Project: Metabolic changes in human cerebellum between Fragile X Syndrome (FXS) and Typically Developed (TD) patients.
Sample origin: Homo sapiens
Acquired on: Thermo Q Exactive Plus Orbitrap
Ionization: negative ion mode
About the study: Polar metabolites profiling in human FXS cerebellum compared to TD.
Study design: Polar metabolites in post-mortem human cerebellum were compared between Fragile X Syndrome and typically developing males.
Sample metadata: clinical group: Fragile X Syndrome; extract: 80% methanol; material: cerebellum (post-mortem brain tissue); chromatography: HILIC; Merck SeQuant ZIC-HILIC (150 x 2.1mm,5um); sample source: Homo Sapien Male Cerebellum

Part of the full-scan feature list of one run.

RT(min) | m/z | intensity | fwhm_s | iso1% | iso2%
8.35 | 304.942 | 1.8e4 | 12 | - | -
8.35 | 327.992 | 1.7e4 | 12 | - | -
8.35 | 189.077 | 1.6e4 | 6 | - | -
8.37 | 263.925 | 6.0e4 | 15 | - | -
8.37 | 241.917 | 4.4e4 | 13 | - | -
8.37 | 169.086 | 3.5e4 | 87 | - | -
8.37 | 113.034 | 3.2e4 | 26 | - | -
8.37 | 134.035 | 3.0e4 | 10 | - | -
8.37 | 213.149 | 2.8e4 | 127 | - | -
8.37 | 229.971 | 1.9e4 | 12 | - | -
8.37 | 173.045 | 1.7e4 | 6 | - | -
8.37 | 110.035 | 1.7e4 | 7 | - | -
8.40 | 131.045 | 1.1e5 | 16 | - | -
8.40 | 404.105 | 6.0e4 | 12 | - | -
8.40 | 91.029 | 4.5e4 | 26 | - | -
8.40 | 201.113 | 3.2e4 | 13 | - | -
8.40 | 459.046 | 2.7e4 | 13 | 21 | -
8.40 | 441.035 | 2.1e4 | 15 | 17 | -
8.40 | 207.989 | 2.0e4 | 9 | - | -
8.40 | 199.850 | 2.0e4 | 17 | - | -
8.40 | 116.034 | 1.9e4 | 20 | - | -
8.42 | 92.928 | 1.5e5 | 35 | - | -
8.42 | 183.967 | 4.4e4 | 84 | - | -
8.42 | 97.039 | 3.0e4 | 42 | - | -
8.42 | 338.795 | 2.4e4 | 24 | - | -
8.42 | 334.798 | 1.9e4 | 22 | - | -
8.42 | 219.991 | 1.9e4 | 6 | - | -
8.42 | 170.081 | 1.7e4 | 9 | - | -
8.42 | 288.982 | 1.7e4 | 16 | - | -
8.42 | 302.022 | 1.6e4 | 15 | - | -
8.45 | 107.035 | 1.5e5 | 13 | - | -
8.45 | 150.066 | 4.5e4 | 20 | - | -
8.45 | 121.051 | 4.2e4 | 10 | - | -
8.45 | 163.061 | 4.0e4 | 22 | - | -
8.45 | 186.078 | 3.7e4 | 10 | - | -
8.45 | 340.796 | 3.5e4 | 20 | 12 | -
8.45 | 96.976 | 3.3e4 | 96 | - | -
8.45 | 130.040 | 3.3e4 | 13 | - | -
8.45 | 122.035 | 3.0e4 | 12 | - | -
8.45 | 74.992 | 2.8e4 | 35 | - | -
8.45 | 105.045 | 2.7e4 | 16 | - | -
8.45 | 204.976 | 2.4e4 | 9 | - | -
8.45 | 111.055 | 2.1e4 | 13 | - | -
8.45 | 156.066 | 1.8e4 | 10 | - | -
8.45 | 363.091 | 1.8e4 | 13 | - | -
8.45 | 154.883 | 1.7e4 | 6 | - | -
8.45 | 100.925 | 1.7e4 | 13 | - | -
8.45 | 124.039 | 1.6e4 | 7 | - | -
8.47 | 287.982 | 8.5e4 | 18 | - | -
8.47 | 190.858 | 3.5e4 | 19 | - | -
8.47 | 210.038 | 3.4e4 | 12 | - | -
8.47 | 141.055 | 2.6e4 | 29 | - | -
8.47 | 256.862 | 2.4e4 | 12 | - | -
8.47 | 172.957 | 2.2e4 | 18 | - | -
8.47 | 202.890 | 1.8e4 | 16 | - | -
8.50 | 161.045 | 1.6e5 | 16 | - | -
8.50 | 95.979 | 4.1e4 | 266 | - | -
8.50 | 206.046 | 4.0e4 | 16 | - | -
8.50 | 162.959 | 3.7e4 | 12 | - | -
8.50 | 164.863 | 2.1e4 | 16 | - | -
8.50 | 166.858 | 2.1e4 | 7 | - | -
8.50 | 182.931 | 2.1e4 | 13 | - | -
8.50 | 82.960 | 2.1e4 | 18 | - | -
8.50 | 138.940 | 2.0e4 | 12 | - | -
8.50 | 339.797 | 1.7e4 | 22 | - | -
8.50 | 226.844 | 1.7e4 | 9 | - | -
8.50 | 322.834 | 1.6e4 | 4 | - | -
8.50 | 256.846 | 1.8e4 | 20 | - | -
8.52 | 200.895 | 5.7e4 | 15 | - | -
8.52 | 204.913 | 4.2e4 | 16 | - | -
8.52 | 234.839 | 3.8e4 | 16 | - | -
8.52 | 144.066 | 3.8e4 | 22 | - | -
8.52 | 116.923 | 3.4e4 | 12 | - | -
8.52 | 168.049 | 3.1e4 | 36 | - | -
8.52 | 194.876 | 3.0e4 | 10 | - | -
8.52 | 682.129 | 2.8e4 | 14 | 36 | -
8.52 | 188.939 | 2.7e4 | 13 | - | -
8.52 | 216.869 | 2.6e4 | 18 | - | -
8.52 | 130.925 | 2.6e4 | 10 | - | -
8.52 | 168.910 | 2.4e4 | 15 | - | -
8.52 | 244.906 | 2.0e4 | 10 | - | -
8.52 | 178.933 | 1.8e4 | 7 | - | -
8.52 | 151.075 | 1.7e4 | 7 | - | -
8.52 | 410.162 | 1.7e4 | 15 | - | -
8.52 | 140.965 | 1.6e4 | 6 | - | -
8.53 | 240.887 | 3.1e4 | 13 | - | -
8.55 | 138.909 | 7.1e4 | 16 | - | -
8.55 | 170.045 | 3.6e4 | 10 | - | -
8.55 | 116.932 | 2.9e4 | 18 | - | -
8.55 | 127.039 | 2.7e4 | 18 | - | -
8.55 | 182.854 | 2.3e4 | 20 | - | -
8.55 | 228.932 | 2.2e4 | 10 | - | -
8.55 | 157.129 | 1.8e4 | 12 | - | -
8.55 | 215.978 | 1.6e4 | 6 | - | -
8.55 | 250.037 | 1.6e4 | 9 | - | -
8.57 | 87.044 | 1.3e5 | 83 | - | -
8.57 | 98.023 | 1.2e5 | 352 | - | -
8.57 | 122.966 | 4.5e4 | 16 | - | -
8.57 | 201.906 | 4.0e4 | 19 | - | -
8.57 | 136.918 | 3.8e4 | 51 | - | -
8.57 | 175.986 | 3.4e4 | 10 | - | -
8.57 | 172.105 | 3.1e4 | 61 | - | -
8.57 | 214.898 | 2.6e4 | 13 | - | -
8.57 | 213.113 | 1.9e4 | 6 | - | -
8.57 | 220.887 | 1.9e4 | 13 | - | -
8.57 | 186.114 | 1.8e4 | 7 | - | -
8.57 | 259.969 | 1.7e4 | 6 | - | -
8.59 | 156.920 | 3.8e4 | 19 | - | -
8.59 | 116.923 | 3.6e4 | 6 | - | -
8.59 | 99.044 | 3.3e4 | 53 | - | -
8.59 | 200.173 | 2.3e4 | 36 | - | -
8.59 | 74.989 | 2.3e4 | 12 | - | -
8.59 | 255.219 | 1.7e4 | 19 | - | -
8.59 | 230.872 | 1.6e4 | 10 | - | -
8.59 | 167.071 | 1.6e4 | 9 | - | -
8.59 | 187.133 | 1.6e4 | 13 | - | -
8.62 | 234.872 | 1.4e5 | 142 | - | -
8.62 | 118.926 | 1.4e5 | 46 | - | -
8.62 | 161.913 | 1.2e5 | 36 | - | -
8.62 | 76.969 | 8.0e4 | 330 | - | -
8.62 | 120.056 | 5.2e4 | 9 | - | -
8.62 | 189.012 | 3.7e4 | 6 | - | -
8.62 | 136.051 | 3.2e4 | 9 | - | -
8.62 | 122.032 | 2.7e4 | 121 | - | -
8.62 | 147.029 | 2.4e4 | 12 | - | -
8.62 | 136.996 | 2.2e4 | 22 | - | -
8.62 | 124.001 | 1.6e4 | 15 | - | -
8.64 | 192.911 | 7.1e4 | 22 | - | -
8.64 | 272.884 | 4.8e4 | 19 | - | -
8.64 | 273.992 | 3.4e4 | 6 | - | -
8.64 | 340.125 | 2.8e4 | 71 | - | -
8.64 | 111.044 | 2.8e4 | 128 | - | -
8.64 | 219.991 | 2.3e4 | 9 | - | -
8.64 | 166.022 | 2.3e4 | 48 | - | -
8.64 | 187.905 | 2.0e4 | 9 | - | -
8.64 | 307.930 | 1.9e4 | 6 | - | -
8.64 | 355.188 | 1.9e4 | 15 | - | -
8.64 | 254.078 | 1.7e4 | 13 | - | -
8.64 | 269.024 | 1.7e4 | 9 | - | -
8.64 | 243.937 | 1.6e4 | 9 | - | -
8.65 | 223.994 | 3.9e4 | 11 | - | -
8.65 | 361.997 | 2.2e4 | 12 | - | -
8.65 | 441.035 | 2.0e4 | 15 | - | -
8.67 | 237.871 | 1.6e5 | 141 | - | -
8.67 | 208.020 | 9.3e4 | 12 | - | -
8.67 | 242.873 | 9.3e4 | 73 | - | -
8.67 | 239.871 | 9.1e4 | 64 | - | -
8.67 | 236.870 | 8.7e4 | 73 | - | -
8.67 | 328.059 | 4.9e4 | 10 | - | -
8.67 | 196.903 | 4.5e4 | 23 | - | -
8.67 | 200.056 | 3.7e4 | 6 | - | -
8.67 | 217.853 | 2.9e4 | 28 | - | -
8.67 | 106.917 | 2.4e4 | 22 | - | -
8.67 | 177.965 | 2.3e4 | 15 | - | -
8.67 | 143.034 | 2.3e4 | 22 | - | -
8.67 | 379.116 | 2.1e4 | 10 | - | -
8.67 | 133.065 | 2.1e4 | 7 | - | -
8.67 | 307.946 | 2.1e4 | 9 | - | -
8.67 | 199.850 | 2.0e4 | 10 | - | -
8.67 | 213.143 | 2.0e4 | 13 | - | -
8.67 | 197.154 | 1.9e4 | 22 | - | -
8.67 | 262.819 | 1.8e4 | 7 | - | -
8.67 | 336.796 | 1.7e4 | 9 | - | -
8.67 | 278.993 | 1.7e4 | 9 | - | -
8.67 | 382.101 | 4.9e4 | 10 | 12 | -
8.67 | 285.948 | 3.4e4 | 15 | - | -
8.69 | 100.932 | 1.3e5 | 10 | - | -
8.69 | 216.853 | 1.3e5 | 63 | - | -
8.69 | 184.001 | 1.3e5 | 15 | - | -
8.69 | 115.920 | 9.3e4 | 15 | - | -
8.69 | 285.964 | 6.8e4 | 12 | 15 | -
8.69 | 231.023 | 6.2e4 | 8 | - | -
8.69 | 202.981 | 3.9e4 | 10 | - | -
8.69 | 215.960 | 3.9e4 | 7 | - | -
8.69 | 307.009 | 3.8e4 | 9 | - | -
8.69 | 276.998 | 3.4e4 | 7 | - | -
8.69 | 236.030 | 3.3e4 | 12 | - | -
8.69 | 191.019 | 3.2e4 | 13 | - | -
8.69 | 247.970 | 3.1e4 | 9 | - | -
8.69 | 406.002 | 2.3e4 | 8 | - | -
8.69 | 151.039 | 2.3e4 | 79 | - | -
8.69 | 375.019 | 1.7e4 | 10 | - | -
8.69 | 301.938 | 1.7e4 | 13 | - | -
8.70 | 227.960 | 7.1e4 | 10 | - | -
8.70 | 243.976 | 5.0e4 | 9 | - | -
8.70 | 357.134 | 4.8e4 | 13 | 14 | -
8.70 | 337.051 | 2.5e4 | 10 | - | -
8.70 | 488.163 | 2.0e4 | 10 | - | -
8.70 | 470.926 | 1.6e4 | 13 | - | -
8.72 | 184.970 | 8.9e4 | 10 | - | -
8.72 | 337.063 | 8.6e4 | 9 | 15 | -
8.72 | 246.971 | 7.3e4 | 9 | 24 | -
8.72 | 221.971 | 5.8e4 | 11 | - | -
8.72 | 165.959 | 5.7e4 | 10 | - | -
8.72 | 220.974 | 4.0e4 | 13 | - | -
8.72 | 186.025 | 3.5e4 | 7 | - | -
8.72 | 147.954 | 2.4e4 | 9 | - | -
8.72 | 417.022 | 2.3e4 | 8 | - | -
8.72 | 386.975 | 1.9e4 | 13 | - | -
8.72 | 309.004 | 1.7e4 | 10 | - | -
